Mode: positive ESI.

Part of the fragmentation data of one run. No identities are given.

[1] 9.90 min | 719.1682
<mzs>117.090 233.169 621.412 706.145 716.155 716.492 716.747 716.817 717.511 719.165</mzs>
<intensities>66 29 36 30 36 100 44 63 38 65</intensities>

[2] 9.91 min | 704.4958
<mzs>117.090 233.173 247.828 389.255 686.796 701.474 701.810 702.144 702.482 702.821</mzs>
<intensities>13 13 14 14 16 77 100 83 49 14</intensities>

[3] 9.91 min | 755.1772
<mzs>117.094 235.161 735.490 751.180 751.515 751.847 752.167 752.511 753.517 755.180</mzs>
<intensities>6 5 7 17 29 7 5 7 9 100</intensities>

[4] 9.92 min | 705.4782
<mzs>117.093 233.175 447.291 467.310 701.475 701.813 702.145 702.478 702.808 705.475</mzs>
<intensities>36 22 24 26 29 100 95 59 42 98</intensities>

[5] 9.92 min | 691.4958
<mzs>117.093 186.120 687.128 687.468 687.809 688.139 688.473 689.000 689.488 689.673</mzs>
<intensities>24 14 24 52 100 86 48 19 15 14</intensities>

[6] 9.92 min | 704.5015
<mzs>87.043 99.083 117.090 157.125 233.175 701.471 701.812 702.140 702.477 704.500</mzs>
<intensities>16 16 12 11 17 82 100 82 38 13</intensities>

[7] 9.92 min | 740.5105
<mzs>686.801 687.141 687.468 736.168 736.507 736.829 737.165 737.504 738.512 740.507</mzs>
<intensities>34 42 55 44 100 54 48 32 30 69</intensities>

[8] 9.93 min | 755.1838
<mzs>157.123 706.491 735.504 750.840 751.172 751.516 751.844 752.176 753.535 755.183</mzs>
<intensities>8 4 5 6 16 17 8 5 7 100</intensities>

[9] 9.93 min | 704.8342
<mzs>117.090 233.173 286.861 525.345 621.421 699.147 701.472 701.813 702.146 702.481</mzs>
<intensities>21 19 17 22 24 21 65 100 52 51</intensities>

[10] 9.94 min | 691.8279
<mzs>87.045 244.162 687.466 687.811 688.136 688.469 688.809 688.962 689.472 689.722</mzs>
<intensities>27 17 20 42 100 50 24 22 36 17</intensities>

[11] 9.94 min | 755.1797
<mzs>117.091 175.133 389.248 701.486 701.795 735.836 751.514 753.188 753.518 755.181</mzs>
<intensities>6 4 5 5 4 6 5 5 9 100</intensities>

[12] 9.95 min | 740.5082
<mzs>117.093 175.134 687.139 720.824 721.153 736.506 736.841 737.173 738.505 740.505</mzs>
<intensities>16 14 30 17 13 52 34 14 24 100</intensities>

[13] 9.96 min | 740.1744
<mzs>686.796 687.150 687.466 721.154 735.832 736.163 736.501 736.839 737.165 740.172</mzs>
<intensities>16 18 16 22 16 78 100 59 24 98</intensities>

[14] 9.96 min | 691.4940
<mzs>99.079 108.085 137.105 175.134 186.123 687.472 687.806 688.136 688.465 689.476</mzs>
<intensities>22 37 38 45 46 68 100 54 23 27</intensities>

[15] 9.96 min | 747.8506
<mzs>175.136 389.245 453.289 705.479 721.145 744.834 745.168 745.504 745.832 746.172</mzs>
<intensities>48 34 39 37 56 82 59 100 77 52</intensities>

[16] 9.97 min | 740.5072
<mzs>687.136 687.462 720.822 721.827 736.500 736.836 737.169 738.518 738.761 740.505</mzs>
<intensities>14 14 13 17 34 30 14 15 16 100</intensities>

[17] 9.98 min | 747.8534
<mzs>215.161 277.181 389.254 563.383 706.484 721.478 744.833 745.159 745.479 745.841</mzs>
<intensities>40 36 40 36 49 34 100 60 52 43</intensities>

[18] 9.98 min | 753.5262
<mzs>117.094 233.176 526.354 749.684 750.176 750.508 750.842 751.176 751.513 753.525</mzs>
<intensities>11 15 10 18 88 88 100 37 23 21</intensities>

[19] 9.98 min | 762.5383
<mzs>101.072 186.129 233.814 706.152 706.485 706.823 707.142 721.489 740.520 759.517</mzs>
<intensities>35 22 19 48 100 50 42 22 19 28</intensities>

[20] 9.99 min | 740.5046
<mzs>686.808 720.816 721.154 721.494 736.494 736.842 737.524 738.524 738.766 740.506</mzs>
<intensities>11 8 7 7 19 11 9 7 15 100</intensities>

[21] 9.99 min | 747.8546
<mzs>99.075 247.817 277.175 305.871 387.232 389.243 511.332 518.342 745.170 745.499</mzs>
<intensities>32 41 33 36 32 42 39 39 92 100</intensities>

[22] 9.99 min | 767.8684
<mzs>447.287 569.367 764.168 764.515 764.862 765.177 765.533 765.854 766.246 767.870</mzs>
<intensities>29 33 48 100 91 59 43 62 30 41</intensities>

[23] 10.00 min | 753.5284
<mzs>117.088 315.874 593.378 749.488 749.836 750.169 750.511 750.842 751.179 753.525</mzs>
<intensities>25 18 17 18 23 63 100 76 31 17</intensities>

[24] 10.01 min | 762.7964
<mzs>101.070 101.099 706.152 706.480 706.813 707.150 722.473 759.507 759.839 760.181</mzs>
<intensities>100 22 95 96 87 42 21 56 25 45</intensities>

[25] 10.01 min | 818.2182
<mzs>117.091 173.079 245.141 728.503 787.041 813.862 814.213 814.541 814.910 818.221</mzs>
<intensities>22 12 12 14 12 18 71 40 12 100</intensities>

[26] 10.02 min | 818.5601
<mzs>99.081 217.104 685.430 706.488 760.520 764.515 814.569 814.888 815.580 818.553</mzs>
<intensities>15 7 8 8 7 12 14 9 14 100</intensities>

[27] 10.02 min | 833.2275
<mzs>115.076 173.079 531.317 706.493 721.200 795.791 829.080 829.597 831.251 833.232</mzs>
<intensities>7 100 6 10 6 6 7 9 12 91</intensities>

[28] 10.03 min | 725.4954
<mzs>495.267 551.328 663.458 685.436 686.437 687.439 721.486 721.827 722.162 725.490</mzs>
<intensities>6 5 11 100 42 7 13 16 7 8</intensities>

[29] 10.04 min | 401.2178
<mzs>115.963 265.030 311.169 352.686 353.176 353.679 373.193 377.999 399.264 399.308</mzs>
<intensities>9 7 7 17 7 29 7 11 10 100</intensities>

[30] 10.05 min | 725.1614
<mzs>551.329 663.454 685.436 686.438 687.437 721.161 721.494 721.825 722.160 725.158</mzs>
<intensities>6 6 100 44 6 20 43 27 7 10</intensities>
